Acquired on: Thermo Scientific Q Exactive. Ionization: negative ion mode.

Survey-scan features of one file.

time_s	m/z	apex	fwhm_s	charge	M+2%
808	277.049	8.8e4	13	-	-
809	212.092	4.9e5	7	-	-
809	256.082	3.3e5	7	-	-
809	336.050	3.0e5	7	-	-
809	259.056	1.8e5	11	-	-
809	228.036	1.1e5	8	-	-
809	157.025	8.0e4	11	-	-
809	271.056	7.6e4	8	-	-
810	161.045	5.9e5	9	1	-
810	89.024	5.4e5	68	-	-
810	115.040	4.6e5	132	-	-
810	87.009	3.4e5	39	-	-
810	394.135	3.1e5	6	-	-
810	262.093	3.1e5	7	1	-
810	118.091	2.6e5	6	-	-
810	118.009	2.4e5	11	-	-
810	635.142	2.4e5	9	1	-
810	99.008	2.1e5	10	-	-
810	218.067	9.4e4	8	-	-
810	188.136	9.2e4	9	-	-
811	784.148	6.3e5	8	1	9
811	347.102	2.7e5	9	-	-
811	324.050	2.2e5	9	-	-
811	231.062	2.0e5	6	-	-
811	174.060	1.6e5	7	-	-
811	135.030	1.5e5	29	-	-
811	116.035	9.9e4	58	-	-
811	459.085	9.2e4	9	-	-
811	130.998	7.6e4	14	-	-
813	174.040	2.6e5	8	-	-
813	285.084	9.5e4	12	-	-
813	88.004	8.1e4	53	-	-
814	261.073	1.0e5	8	-	-
814	457.069	9.0e4	9	-	-
814	534.096	8.7e4	7	-	-
814	121.982	8.4e4	17	-	-
815	250.992	2.9e5	7	-	-
815	355.018	1.8e5	8	-	-
815	260.070	1.7e5	14	-	-
815	145.005	1.6e5	12	-	-
815	522.027	1.1e5	7	-	-
815	226.083	1.0e5	15	-	-
815	110.024	8.3e4	12	-	-
815	121.981	8.2e4	21	-	-
816	471.082	6.1e5	10	1	-
816	286.050	1.8e5	14	-	-
816	258.072	1.4e5	13	-	-
816	177.040	1.4e5	15	-	-
816	160.025	9.6e4	8	-	-
817	227.064	2.1e5	8	-	-
817	249.054	2.0e5	10	-	-
817	112.937	1.8e5	7	-	-
817	231.941	1.4e5	7	-	-
817	101.072	1.2e5	10	-	-
817	399.045	9.3e4	7	-	-
817	100.004	8.5e4	86	-	-
817	125.035	8.0e4	13	-	-
818	276.108	2.0e5	9	-	-
818	438.082	1.4e5	20	-	-
818	808.117	1.3e5	9	1	-
818	148.071	1.2e5	12	-	-
818	167.011	1.2e5	16	-	-
818	314.097	1.2e5	10	-	-
818	383.114	8.0e4	15	-	-
820	386.033	5.8e5	15	1	-
820	199.055	5.3e5	9	-	-
820	306.247	3.9e5	14	1	-
820	193.035	3.3e5	11	-	-
820	279.034	1.7e5	23	-	-
820	92.975	1.5e5	87	-	-
820	382.100	1.2e5	7	-	-
820	451.113	1.2e5	10	-	-
820	196.045	1.0e5	8	-	-
820	261.011	1.0e5	8	-	-
821	133.062	5.7e5	9	-	-
821	236.987	5.5e5	31	-	-
821	272.088	5.2e5	23	1	-
821	244.113	4.8e5	78	-	-
821	168.027	4.4e5	11	-	-
821	305.901	3.2e5	9	-	-
821	165.945	2.6e5	17	-	-
821	315.081	2.6e5	9	-	-
821	147.043	2.4e5	11	-	-
821	293.099	1.8e5	8	-	-
821	198.061	1.4e5	36	-	-
821	228.036	1.4e5	11	-	-
821	288.066	1.2e5	11	-	-
821	96.969	1.1e5	20	-	-
821	267.072	1.0e5	10	-	-
821	131.046	1.0e5	17	-	-
821	209.041	8.7e4	10	-	-
823	132.964	6.8e5	8	-	-
823	245.971	5.0e5	10	-	-
823	129.067	3.0e5	8	-	-
823	104.001	2.0e5	6	-	-
823	228.049	1.8e5	11	-	-
823	245.046	1.6e5	16	-	-
823	130.051	1.3e5	35	-	-
823	102.023	1.1e5	8	-	-
823	628.170	9.9e4	10	-	-
